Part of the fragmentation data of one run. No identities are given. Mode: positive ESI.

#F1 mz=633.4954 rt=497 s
180.1764 = 100 | 474.4655 = 68 | 492.4769 = 55 | 336.3239 = 38 | 208.2083 = 32 | 493.4805 = 31 | 475.4716 = 31 | 181.1752 = 12 | 308.2991 = 11 | 476.4687 = 10 | 121.1052 = 10 | 107.0887 = 7 | 209.2091 = 6 | 631.4783 = 5 | 163.1522 = 4 | 284.2900 = 4

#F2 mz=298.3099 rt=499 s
298.3089 = 100 | 159.1192 = 7 | 182.0078 = 6 | 134.1111 = 5 | 267.0000 = 5 | 187.1522 = 4 | 213.1181 = 4 | 124.1174 = 4 | 181.1583 = 4 | 191.0994 = 4 | 242.2465 = 4 | 296.2973 = 4 | 179.1078 = 4 | 140.1454 = 4

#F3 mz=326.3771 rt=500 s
284.2941 = 100 | 326.3759 = 94 | 285.2985 = 22 | 108.0866 = 5

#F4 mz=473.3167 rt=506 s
361.1917 = 100 | 305.1295 = 65 | 249.0678 = 30 | 362.1945 = 20 | 417.2529 = 12 | 306.1326 = 11 | 250.0718 = 4

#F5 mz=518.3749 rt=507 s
361.1914 = 100 | 417.2548 = 34 | 305.1282 = 32 | 362.1931 = 21 | 473.3178 = 13 | 418.2585 = 8 | 249.0685 = 8 | 306.1331 = 6

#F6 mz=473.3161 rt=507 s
361.1920 = 100 | 305.1292 = 66 | 249.0675 = 35 | 362.1960 = 18 | 306.1350 = 11 | 417.2536 = 9 | 250.0747 = 4 | 418.2571 = 4

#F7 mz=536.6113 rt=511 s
536.6120 = 100 | 377.1881 = 13 | 321.1252 = 6 | 433.2493 = 5 | 284.3296 = 5 | 378.1915 = 5 | 282.2806 = 2 | 534.5961 = 2 | 265.0634 = 2 | 322.1277 = 2 | 434.2613 = 2 | 495.3007 = 1 | 489.3093 = 1 | 379.1961 = 1 | 285.3311 = 1 | 266.0548 = 1 | 496.3077 = 1 | 490.3148 = 1

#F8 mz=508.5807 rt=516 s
508.5800 = 100 | 256.2980 = 3 | 284.3341 = 2 | 506.5676 = 1 | 257.3060 = 1 | 340.3884 = 1 | 254.2899 = 1

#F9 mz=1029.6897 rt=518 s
941.6055 = 100 | 1029.6880 = 88 | 629.3705 = 49 | 942.6046 = 49 | 755.4705 = 37 | 781.4886 = 33 | 335.2207 = 31 | 853.5066 = 30 | 795.5050 = 27 | 923.5830 = 25 | 782.4900 = 24 | 739.4818 = 23 | 445.2591 = 22 | 669.3880 = 21 | 699.4639 = 21 | 907.6014 = 19 | 753.4857 = 18 | 685.4611 = 18

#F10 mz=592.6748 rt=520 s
592.6736 = 100 | 590.6573 = 6 | 340.3752 = 2 | 310.3028 = 1 | 497.2779 = 1 | 227.2107 = 1 | 280.0847 = 1 | 458.3752 = 1 | 356.3925 = 1 | 413.2112 = 1 | 156.1398 = 1 | 365.2381 = 1 | 176.1113 = 1 | 284.3280 = 1 | 189.0732 = 1 | 279.1339 = 1 | 590.4260 = 1 | 230.2101 = 1

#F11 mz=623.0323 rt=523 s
540.0057 = 100 | 623.0323 = 87 | 477.9885 = 41 | 558.0171 = 30 | 475.9929 = 27 | 455.9853 = 21 | 393.9711 = 21 | 415.9722 = 15 | 413.9766 = 14 | 331.9541 = 12 | 541.0082 = 12 | 351.9606 = 10 | 289.9433 = 7 | 457.9806 = 7 | 373.9604 = 5 | 269.9383 = 5 | 329.9590 = 5 | 559.0169 = 5

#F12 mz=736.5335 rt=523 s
736.5342 = 100 | 340.3948 = 5 | 426.2442 = 4 | 733.5204 = 3 | 203.0518 = 3 | 734.6053 = 3 | 184.0748 = 2 | 592.5778 = 2 | 110.0635 = 2 | 253.0755 = 2 | 209.1416 = 2 | 249.2053 = 2 | 263.1571 = 2 | 295.2356 = 2 | 219.1862 = 2 | 95.0874 = 2 | 101.0631 = 2 | 164.1122 = 2

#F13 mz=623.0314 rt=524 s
623.0322 = 100 | 540.0049 = 95 | 477.9890 = 38 | 558.0155 = 31 | 393.9685 = 20 | 475.9931 = 19 | 455.9867 = 17 | 415.9710 = 14 | 413.9755 = 14 | 331.9536 = 10 | 541.0101 = 9 | 351.9628 = 7 | 289.9448 = 7 | 457.9820 = 6 | 287.9460 = 6 | 353.9526 = 5 | 269.9354 = 5 | 395.9625 = 4

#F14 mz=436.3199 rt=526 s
436.3193 = 100 | 213.0042 = 4 | 433.3482 = 4 | 326.3804 = 4 | 233.0019 = 3 | 177.0533 = 3 | 128.1102 = 3 | 245.1981 = 3 | 323.3300 = 3 | 233.9946 = 3 | 271.1595 = 3 | 280.2577 = 3 | 149.1372 = 3 | 159.0861 = 2 | 149.0264 = 2 | 321.0995 = 2

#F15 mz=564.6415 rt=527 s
564.6398 = 100 | 310.3126 = 10 | 282.2792 = 3 | 562.6292 = 2 | 311.3172 = 2 | 340.3900 = 2 | 299.3010 = 2 | 282.3149 = 2 | 283.2753 = 2 | 309.3247 = 2 | 312.3615 = 1 | 213.1345 = 1 | 524.3362 = 1 | 341.2596 = 1 | 151.1142 = 1 | 361.0322 = 1 | 363.3004 = 1 | 140.1218 = 1

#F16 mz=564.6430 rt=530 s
564.6412 = 100 | 363.1702 = 23 | 364.1748 = 9 | 307.1057 = 9 | 419.2355 = 7 | 308.1099 = 6 | 282.2777 = 6 | 475.2885 = 5 | 562.6246 = 5 | 251.0500 = 4 | 420.2430 = 4 | 310.3069 = 3 | 299.3035 = 3 | 281.2933 = 3 | 365.1880 = 2 | 311.3118 = 2 | 548.5745 = 2 | 476.2974 = 2

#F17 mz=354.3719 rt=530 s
354.3720 = 100 | 312.3240 = 34 | 352.3548 = 26 | 312.3602 = 13 | 352.3885 = 12 | 149.1396 = 5 | 255.2099 = 5 | 294.3209 = 4 | 130.1194 = 4 | 95.0933 = 4 | 295.2952 = 4 | 309.8862 = 4 | 338.3839 = 4 | 267.2912 = 3

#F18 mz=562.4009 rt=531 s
363.1713 = 100 | 307.1090 = 59 | 419.2368 = 29 | 364.1765 = 28 | 251.0462 = 12 | 308.1112 = 10 | 475.2981 = 10 | 420.2430 = 8 | 252.0524 = 4

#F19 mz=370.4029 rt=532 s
370.4012 = 100 | 368.3900 = 75 | 296.2963 = 27 | 298.3087 = 22 | 352.3924 = 15 | 282.3172 = 13 | 200.2029 = 13 | 314.3070 = 13 | 312.3271 = 12 | 352.3554 = 11 | 283.3149 = 8 | 297.2987 = 8 | 100.0671 = 7 | 285.2922 = 7 | 300.3300 = 6 | 285.0179 = 6 | 102.0939 = 6 | 268.3172 = 6

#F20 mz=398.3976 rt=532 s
396.4540 = 100 | 340.3556 = 64 | 380.4212 = 24 | 356.3876 = 13 | 341.3608 = 8 | 338.3726 = 8 | 338.3500 = 6 | 284.3379 = 6 | 200.2358 = 5

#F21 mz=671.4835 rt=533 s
184.0738 = 100 | 583.3876 = 32 | 431.2766 = 19 | 542.4075 = 18 | 653.4705 = 18 | 584.3936 = 14 | 485.3327 = 13 | 543.3873 = 10 | 223.1281 = 10 | 391.2455 = 9 | 392.2523 = 9 | 335.2121 = 8 | 359.2524 = 8 | 247.1711 = 8 | 349.1981 = 7 | 446.2978 = 7 | 247.1321 = 7 | 347.1875 = 7

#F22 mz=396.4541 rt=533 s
396.4549 = 100 | 380.4234 = 13 | 340.3559 = 9 | 284.3283 = 7 | 123.1261 = 4 | 354.3679 = 4 | 200.2406 = 4 | 338.3352 = 4 | 338.3765 = 3 | 394.4336 = 3 | 317.2853 = 3 | 203.1739 = 2 | 240.1713 = 2 | 376.3526 = 2 | 213.2391 = 2 | 119.0883 = 2 | 142.0805 = 2 | 97.0720 = 2

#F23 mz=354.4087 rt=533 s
354.4063 = 100 | 312.3262 = 29 | 352.3547 = 16 | 352.3933 = 8 | 313.3309 = 4 | 313.3691 = 3 | 284.2880 = 3 | 186.1950 = 3 | 312.3609 = 3 | 191.8986 = 2 | 121.0980 = 2 | 335.3477 = 2 | 314.3362 = 2

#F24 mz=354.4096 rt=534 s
354.4076 = 100 | 352.3595 = 14 | 312.3239 = 7 | 310.3491 = 3 | 312.1794 = 2 | 111.1250 = 2 | 95.0934 = 2 | 96.0932 = 2 | 145.1051 = 2 | 295.1804 = 2 | 334.3298 = 1 | 157.1079 = 1 | 177.1274 = 1 | 282.1660 = 1 | 229.1990 = 1

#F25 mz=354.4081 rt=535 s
354.4083 = 100 | 352.3538 = 17 | 312.3228 = 4 | 268.3018 = 3 | 310.3414 = 3 | 312.3672 = 2 | 311.3467 = 2 | 97.0684 = 1 | 254.2681 = 1 | 97.0909 = 1 | 282.3010 = 1 | 255.2888 = 1 | 130.1245 = 1 | 95.0890 = 1 | 224.2060 = 1 | 307.2855 = 1 | 135.0848 = 1 | 313.3227 = 1

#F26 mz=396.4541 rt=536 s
396.4522 = 100 | 338.3798 = 37 | 380.3860 = 18 | 380.4273 = 16 | 339.3786 = 10 | 282.3180 = 5 | 284.3309 = 5 | 381.4209 = 4 | 228.2756 = 4 | 340.4027 = 4 | 340.3817 = 3 | 340.3489 = 3 | 366.3649 = 3 | 229.2719 = 3 | 379.3035 = 3 | 378.3740 = 3 | 203.1820 = 2 | 394.3948 = 2

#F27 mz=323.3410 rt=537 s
323.3416 = 100 | 321.3343 = 9 | 279.0925 = 9 | 171.0200 = 6 | 180.1821 = 5 | 242.1207 = 5 | 201.0470 = 5 | 266.2842 = 5 | 277.1483 = 5 | 282.1150 = 5 | 189.0865 = 5 | 171.0739 = 5 | 308.3224 = 5 | 284.3369 = 5 | 163.1162 = 4

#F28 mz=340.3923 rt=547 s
340.3919 = 100 | 338.3392 = 5

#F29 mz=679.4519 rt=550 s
549.3137 = 100 | 605.3769 = 82 | 493.2459 = 72 | 184.0746 = 67 | 661.4371 = 64 | 550.3160 = 45 | 439.1998 = 42 | 495.2577 = 41 | 662.4419 = 33 | 511.2574 = 31 | 679.4594 = 28 | 551.3361 = 27 | 494.2522 = 24 | 437.1847 = 24 | 568.3215 = 23 | 185.0775 = 23 | 606.3712 = 22 | 567.3298 = 18

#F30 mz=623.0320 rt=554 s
540.0049 = 100 | 623.0322 = 83 | 477.9873 = 45 | 558.0168 = 35 | 393.9710 = 30 | 475.9921 = 24 | 455.9873 = 23 | 413.9767 = 17 | 415.9691 = 13 | 541.0067 = 13 | 331.9525 = 12 | 351.9605 = 11 | 289.9438 = 8 | 287.9492 = 7 | 290.9267 = 7 | 457.9850 = 7 | 395.9679 = 6 | 329.9569 = 6

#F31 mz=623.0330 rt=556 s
540.0062 = 100 | 623.0323 = 85 | 477.9887 = 44 | 558.0171 = 32 | 393.9710 = 25 | 475.9935 = 23 | 455.9864 = 19 | 413.9769 = 15 | 415.9728 = 14 | 331.9549 = 12 | 541.0093 = 11 | 351.9583 = 10 | 457.9823 = 7 | 478.9853 = 6 | 289.9444 = 6 | 395.9629 = 5 | 290.9248 = 5 | 333.9509 = 5

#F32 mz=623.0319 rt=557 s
540.0059 = 100 | 623.0330 = 91 | 477.9901 = 52 | 558.0170 = 39 | 393.9709 = 30 | 475.9913 = 24 | 455.9862 = 22 | 413.9773 = 20 | 415.9702 = 17 | 331.9526 = 13 | 541.0098 = 13 | 351.9578 = 10 | 289.9429 = 10 | 457.9835 = 8 | 559.0251 = 7 | 353.9531 = 6 | 395.9654 = 6 | 269.9370 = 6

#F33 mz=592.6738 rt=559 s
592.6733 = 100 | 310.3103 = 15 | 590.6734 = 5 | 327.3356 = 5 | 309.3233 = 3 | 311.3091 = 3 | 284.3287 = 2 | 340.3922 = 2 | 550.4534 = 2 | 356.4002 = 1 | 338.3513 = 1 | 282.3085 = 1 | 575.5814 = 1 | 279.0753 = 1 | 537.3444 = 1 | 107.0880 = 1 | 439.3862 = 1 | 149.1311 = 1

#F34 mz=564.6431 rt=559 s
564.6417 = 100 | 310.3097 = 13 | 282.2771 = 13 | 311.3104 = 5 | 548.5816 = 4 | 281.2968 = 3 | 299.3034 = 3 | 284.3291 = 3 | 562.6241 = 3 | 283.2799 = 2 | 312.3680 = 2 | 309.3266 = 2 | 284.2973 = 2 | 250.2588 = 1 | 328.3607 = 1 | 213.1698 = 1 | 109.1055 = 1 | 408.3309 = 1

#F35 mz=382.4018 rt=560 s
340.3556 = 100 | 382.4012 = 62 | 341.3584 = 30 | 282.3159 = 12 | 380.3857 = 12 | 338.3744 = 5 | 114.0960 = 4

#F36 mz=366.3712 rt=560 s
366.3723 = 100 | 284.3318 = 8 | 102.0824 = 5 | 117.0971 = 5 | 324.3179 = 4 | 95.0766 = 4 | 339.3823 = 4 | 200.1972 = 4 | 256.2429 = 4 | 282.3204 = 4 | 109.1040 = 3 | 320.3376 = 3 | 128.1090 = 3 | 177.1597 = 3 | 270.2838 = 3 | 277.2952 = 3 | 142.1285 = 3

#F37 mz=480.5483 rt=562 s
480.5486 = 100 | 328.3585 = 16 | 256.3015 = 7 | 478.5329 = 4 | 368.3944 = 4 | 329.3604 = 4 | 310.3517 = 3 | 95.0980 = 2 | 228.2657 = 2 | 198.2171 = 2 | 156.1443 = 2 | 191.0890 = 2 | 267.2337 = 2 | 299.0651 = 2 | 257.3021 = 2 | 194.1413 = 2 | 355.0756 = 2 | 133.1050 = 2

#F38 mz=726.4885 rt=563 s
647.4183 = 100 | 591.3608 = 56 | 648.4231 = 46 | 535.2956 = 22 | 649.4311 = 21 | 592.3745 = 10 | 536.2816 = 10 | 567.3354 = 9 | 119.0892 = 9 | 551.2905 = 8 | 685.4351 = 8 | 336.2571 = 7 | 461.1753 = 6 | 219.1809 = 6 | 213.1674 = 6 | 604.5766 = 6 | 495.2240 = 5 | 358.3553 = 5

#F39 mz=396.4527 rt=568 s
396.4521 = 100 | 394.4037 = 30 | 340.3521 = 9 | 144.1779 = 8 | 380.4197 = 7 | 282.3090 = 6 | 310.3553 = 5 | 123.0824 = 5 | 380.3702 = 5 | 98.0678 = 5 | 352.3913 = 5 | 123.1233 = 4 | 135.0003 = 4 | 189.1652 = 4 | 272.2982 = 4 | 151.1365 = 4 | 197.1332 = 4 | 96.0915 = 4

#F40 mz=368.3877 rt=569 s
368.3867 = 100 | 310.3570 = 18 | 366.3749 = 16 | 366.4019 = 14 | 282.3071 = 8 | 312.3664 = 6 | 326.3910 = 5 | 171.0617 = 4 | 352.3973 = 4 | 119.0928 = 3 | 133.0907 = 3 | 285.3222 = 3 | 163.1188 = 3 | 324.3872 = 3 | 186.1823 = 2 | 350.3465 = 2

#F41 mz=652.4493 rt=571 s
495.2647 = 100 | 551.3277 = 62 | 439.2037 = 44 | 607.3901 = 34 | 496.2689 = 33 | 552.3347 = 24 | 383.1411 = 18 | 440.2073 = 15 | 608.3940 = 12 | 649.7429 = 10 | 609.3947 = 8 | 328.3575 = 7 | 497.2697 = 5 | 441.2133 = 4

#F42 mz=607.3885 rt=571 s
495.2659 = 100 | 439.2029 = 69 | 496.2668 = 32 | 383.1393 = 27 | 440.2043 = 20 | 551.3225 = 17 | 327.0778 = 10 | 552.3305 = 9 | 384.1409 = 8 | 607.3831 = 7 | 497.2711 = 6 | 441.2039 = 5

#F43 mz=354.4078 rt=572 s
354.4079 = 100 | 336.3665 = 1

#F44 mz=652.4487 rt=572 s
495.2616 = 100 | 551.3277 = 48 | 439.1998 = 37 | 496.2698 = 30 | 607.3915 = 27 | 552.3356 = 20 | 383.1345 = 10 | 440.2045 = 9 | 608.3881 = 8 | 649.7379 = 4

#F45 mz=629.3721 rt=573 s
629.3692 = 100 | 285.2263 = 4 | 149.1324 = 4 | 226.1043 = 4 | 348.1943 = 4 | 233.1434 = 4 | 499.3971 = 4 | 627.6812 = 4 | 194.1215 = 3 | 528.3653 = 3 | 181.1181 = 3 | 375.2357 = 3 | 163.0712 = 3 | 347.2969 = 3 | 613.6436 = 3

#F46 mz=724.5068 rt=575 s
511.2605 = 100 | 567.3181 = 96 | 679.4487 = 79 | 623.3884 = 68 | 568.3316 = 45 | 680.4567 = 35 | 624.3907 = 28 | 512.2648 = 25 | 455.2010 = 16 | 625.3856 = 10 | 513.2570 = 8 | 685.4346 = 7 | 681.4621 = 7 | 567.2591 = 6 | 335.2619 = 5 | 495.2744 = 5 | 607.3938 = 5 | 220.2069 = 4

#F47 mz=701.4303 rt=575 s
701.4312 = 100 | 244.1327 = 4 | 133.1172 = 3 | 184.0717 = 3 | 124.0919 = 3 | 97.1032 = 3 | 201.0964 = 2 | 317.2091 = 2 | 299.0623 = 2 | 364.3711 = 2 | 108.0876 = 2 | 147.1174 = 2 | 337.1150 = 2 | 659.5186 = 2 | 530.3423 = 2 | 118.0824 = 2 | 360.0371 = 2

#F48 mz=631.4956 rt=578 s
474.3107 = 100 | 530.3743 = 67 | 586.4387 = 38 | 475.3131 = 27 | 531.3790 = 24 | 418.2490 = 22 | 587.4409 = 16 | 419.2529 = 5 | 532.3809 = 4 | 362.1871 = 4 | 476.3176 = 4

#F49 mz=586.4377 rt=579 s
474.3125 = 100 | 418.2497 = 44 | 475.3161 = 34 | 530.3752 = 29 | 362.1870 = 16 | 531.3778 = 12 | 419.2531 = 11 | 586.4374 = 8 | 476.3222 = 5

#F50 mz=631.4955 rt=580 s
474.3124 = 100 | 530.3751 = 59 | 475.3144 = 31 | 586.4376 = 29 | 531.3773 = 25 | 418.2485 = 22 | 587.4364 = 11 | 476.3181 = 6 | 362.1895 = 5 | 419.2542 = 4

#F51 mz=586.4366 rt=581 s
474.3122 = 100 | 418.2500 = 54 | 475.3197 = 24 | 530.3751 = 24 | 362.1866 = 15 | 419.2506 = 11 | 586.4397 = 10 | 531.3787 = 10 | 476.3152 = 8 | 427.2498 = 7 | 306.1241 = 4

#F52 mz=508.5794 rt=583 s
508.5796 = 100 | 256.3018 = 4 | 256.2621 = 3 | 284.3295 = 2 | 254.2439 = 2 | 506.5623 = 2 | 284.2918 = 2 | 253.2710 = 1 | 285.3300 = 1 | 506.3355 = 1 | 228.2343 = 1 | 356.3858 = 1 | 341.2677 = 1 | 300.3225 = 1 | 282.2756 = 1 | 193.0830 = 1 | 149.1365 = 1 | 193.1979 = 1

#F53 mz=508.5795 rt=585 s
508.5794 = 100 | 284.3301 = 5 | 254.2486 = 2 | 506.5663 = 2 | 282.2772 = 1 | 356.3844 = 1 | 341.2677 = 1 | 257.3015 = 1 | 282.3087 = 1 | 256.2674 = 1 | 285.3393 = 1 | 493.4606 = 1 | 95.0911 = 1 | 354.3695 = 1 | 256.3000 = 1 | 107.0687 = 1 | 301.1261 = 1 | 123.1197 = 1

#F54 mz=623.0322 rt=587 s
623.0333 = 100 | 540.0089 = 83 | 477.9897 = 50 | 558.0176 = 31 | 455.9823 = 23 | 393.9687 = 19 | 475.9949 = 16 | 413.9750 = 14 | 331.9535 = 14 | 541.0085 = 13 | 415.9691 = 10 | 620.6993 = 9 | 245.9381 = 7 | 291.9411 = 6 | 457.9833 = 6 | 289.9422 = 6 | 125.9954 = 6 | 351.9601 = 6

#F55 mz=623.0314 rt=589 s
540.0074 = 100 | 623.0291 = 67 | 477.9897 = 33 | 558.0140 = 25 | 475.9918 = 24 | 455.9871 = 20 | 393.9703 = 20 | 331.9508 = 16 | 415.9698 = 13 | 289.9465 = 9 | 620.7150 = 9 | 413.9764 = 8 | 353.9546 = 8 | 559.0163 = 8 | 541.0109 = 7 | 371.9650 = 7 | 457.9900 = 6 | 373.9677 = 6

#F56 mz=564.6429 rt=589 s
564.6423 = 100 | 206.1907 = 17 | 282.2835 = 8 | 310.3051 = 7 | 207.1946 = 6 | 548.5742 = 5 | 562.6251 = 4 | 284.3307 = 4 | 108.0871 = 3 | 299.2980 = 3 | 283.2733 = 3 | 240.2702 = 2 | 267.2679 = 2 | 327.3400 = 2 | 207.1693 = 2 | 95.0941 = 2 | 178.1670 = 2 | 353.3775 = 2

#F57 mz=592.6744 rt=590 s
592.6735 = 100 | 590.6652 = 7 | 356.3879 = 6 | 310.3115 = 6 | 340.3858 = 3 | 340.3590 = 2 | 357.3875 = 2 | 311.3149 = 1 | 284.3368 = 1 | 305.1767 = 1 | 590.4921 = 1 | 338.3792 = 1 | 152.0688 = 1 | 109.1050 = 1 | 270.3116 = 1 | 446.3278 = 1 | 231.0135 = 1 | 250.1781 = 1

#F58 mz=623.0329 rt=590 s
540.0056 = 100 | 623.0294 = 78 | 558.0148 = 36 | 477.9864 = 30 | 475.9923 = 26 | 393.9683 = 26 | 455.9820 = 20 | 413.9774 = 18 | 415.9736 = 14 | 541.0103 = 12 | 351.9572 = 10 | 620.7050 = 10 | 290.9260 = 9 | 287.9506 = 8 | 289.9428 = 7 | 204.9734 = 7 | 457.9786 = 7 | 331.9474 = 7

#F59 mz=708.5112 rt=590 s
551.3297 = 100 | 495.2642 = 61 | 607.3913 = 54 | 439.2020 = 44 | 552.3315 = 28 | 496.2700 = 21 | 663.4516 = 18 | 608.3952 = 14 | 363.1711 = 9 | 497.2677 = 8 | 664.4557 = 8 | 553.3339 = 8 | 300.3291 = 6 | 383.1420 = 5 | 551.2704 = 5 | 440.2029 = 5 | 706.6341 = 4 | 377.3196 = 4

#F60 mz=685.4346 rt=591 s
685.4324 = 100 | 629.3688 = 18 | 423.2069 = 9 | 630.3763 = 8 | 573.3148 = 5 | 631.3971 = 4 | 519.2762 = 3 | 497.3011 = 3 | 167.0559 = 3 | 282.2714 = 3 | 328.3292 = 3 | 139.0807 = 3

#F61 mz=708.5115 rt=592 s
551.3242 = 100 | 495.2648 = 72 | 607.3906 = 58 | 439.2021 = 54 | 552.3344 = 38 | 608.3940 = 23 | 496.2643 = 19 | 663.4562 = 16 | 440.2095 = 13 | 664.4705 = 12 | 383.1372 = 8 | 363.1590 = 7 | 497.2872 = 7 | 609.3937 = 7 | 384.1351 = 5 | 377.3242 = 5 | 300.3169 = 5 | 208.2046 = 5

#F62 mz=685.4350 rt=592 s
685.4355 = 100 | 629.3674 = 27 | 423.2111 = 12 | 497.2841 = 8 | 630.3824 = 7 | 631.3805 = 5 | 367.1503 = 3 | 573.3015 = 3 | 183.1429 = 3 | 630.3427 = 2 | 307.2683 = 2 | 237.1055 = 2 | 132.0943 = 2 | 361.2462 = 2 | 417.3066 = 2 | 238.1060 = 2 | 385.2632 = 2 | 574.3173 = 2

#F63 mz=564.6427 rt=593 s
564.6419 = 100 | 299.3042 = 5 | 328.3666 = 5 | 310.3156 = 4 | 284.3229 = 4 | 548.5868 = 3 | 282.2827 = 2 | 312.3727 = 2 | 406.1952 = 2 | 354.4182 = 2 | 111.1211 = 2 | 562.3433 = 2 | 281.2953 = 2 | 548.5673 = 2 | 272.1657 = 2 | 195.1392 = 2 | 206.1893 = 2 | 282.3238 = 2

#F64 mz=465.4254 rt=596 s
465.4276 = 100 | 162.1050 = 5 | 354.4078 = 5 | 239.2352 = 4 | 338.3741 = 4 | 339.3772 = 4 | 310.3548 = 4 | 285.2962 = 3 | 463.2833 = 3 | 357.3600 = 3 | 142.0861 = 3 | 161.0095 = 3 | 169.1183 = 3 | 284.3078 = 3 | 221.0824 = 3

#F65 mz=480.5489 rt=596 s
480.5483 = 100 | 328.3544 = 20 | 256.2964 = 6 | 338.3832 = 5 | 356.3869 = 3 | 310.3578 = 3 | 228.2493 = 2 | 284.3374 = 2 | 340.3889 = 2 | 293.1617 = 2 | 226.2170 = 2 | 335.1715 = 2 | 478.4031 = 2

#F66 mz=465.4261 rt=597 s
465.4294 = 100 | 284.3211 = 3 | 270.3228 = 3 | 338.3760 = 3 | 463.4456 = 3 | 283.0238 = 3 | 186.1170 = 2 | 463.2414 = 2 | 463.3078 = 2 | 183.1833 = 2 | 195.1358 = 2 | 368.3618 = 2 | 163.1537 = 2 | 377.2393 = 2 | 212.2441 = 2 | 309.1095 = 2

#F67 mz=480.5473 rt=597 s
480.5483 = 100 | 328.3547 = 16 | 356.3852 = 7 | 256.2980 = 4 | 284.3307 = 3 | 329.3479 = 3 | 478.5226 = 3 | 328.2579 = 3 | 139.0789 = 3 | 317.3042 = 3 | 101.0788 = 2 | 137.0999 = 2 | 477.4279 = 2 | 143.0592 = 2 | 295.3382 = 2 | 382.3909 = 2 | 375.3127 = 2 | 108.0900 = 2

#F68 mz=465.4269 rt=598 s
465.4244 = 100 | 143.0699 = 4 | 209.0838 = 4 | 97.1081 = 4 | 212.2399 = 3 | 439.9776 = 3 | 174.9851 = 3 | 463.3918 = 3 | 220.8613 = 3 | 223.0616 = 3 | 211.0868 = 3 | 163.1552 = 3 | 340.3877 = 3 | 225.0465 = 3 | 338.3765 = 3

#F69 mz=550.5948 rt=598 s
550.5892 = 100 | 296.3282 = 29 | 356.3871 = 10 | 267.2711 = 8 | 109.1074 = 7 | 284.3399 = 5 | 300.3187 = 5 | 535.5919 = 5 | 282.3013 = 5 | 272.2896 = 4 | 297.3383 = 4 | 505.4284 = 4 | 532.5876 = 3 | 205.0968 = 3 | 235.1317 = 3 | 283.0862 = 3 | 185.0394 = 3 | 209.0883 = 3

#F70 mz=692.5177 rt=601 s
535.3311 = 100 | 591.3940 = 79 | 647.4581 = 38 | 536.3369 = 36 | 592.3962 = 30 | 648.4615 = 16 | 537.3288 = 10 | 593.4045 = 10 | 479.2675 = 8 | 649.4398 = 5 | 385.2213 = 5 | 480.2792 = 5 | 481.2575 = 4 | 538.3165 = 4

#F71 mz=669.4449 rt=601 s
669.4416 = 100 | 622.0245 = 9 | 666.4398 = 9 | 481.2622 = 8 | 253.0769 = 6 | 289.9573 = 6 | 281.0988 = 5 | 413.9885 = 5 | 231.1665 = 5 | 250.2278 = 5 | 259.1745 = 5 | 437.3002 = 5 | 496.2672 = 5 | 391.1942 = 5 | 475.2365 = 5 | 354.3981 = 5 | 605.6758 = 5 | 593.3383 = 4

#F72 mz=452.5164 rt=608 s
452.5160 = 100 | 300.3319 = 13 | 284.3550 = 6 | 326.3764 = 5 | 200.2406 = 5 | 210.0282 = 5 | 315.1041 = 5 | 309.7986 = 4 | 284.3292 = 4 | 450.4999 = 4 | 147.1150 = 4 | 137.0663 = 4 | 282.2931 = 4

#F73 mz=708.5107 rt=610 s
551.3266 = 100 | 495.2643 = 89 | 607.3900 = 82 | 663.4525 = 49 | 552.3305 = 35 | 608.3923 = 33 | 496.2670 = 29 | 664.4568 = 23 | 439.2007 = 17 | 609.3966 = 8 | 553.3336 = 7 | 665.4599 = 5 | 497.2700 = 5 | 440.2052 = 4

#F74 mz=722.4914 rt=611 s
685.4346 = 100 | 495.2638 = 82 | 551.3257 = 76 | 607.3886 = 62 | 552.3316 = 28 | 496.2682 = 27 | 663.4507 = 27 | 608.3920 = 21 | 439.2026 = 14 | 664.4547 = 14 | 553.3306 = 6 | 609.3955 = 6 | 686.4372 = 5 | 440.2057 = 5 | 497.2680 = 5

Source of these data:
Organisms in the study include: Trachymyrmex septentrionalis, Trichoderma sp. JKS1884
Acquired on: maXis
Sample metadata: extract: dichloromethane:methanol 2:1; time: day 2; treatment: Trichoderma sp. JKS1884; material: ants
Title: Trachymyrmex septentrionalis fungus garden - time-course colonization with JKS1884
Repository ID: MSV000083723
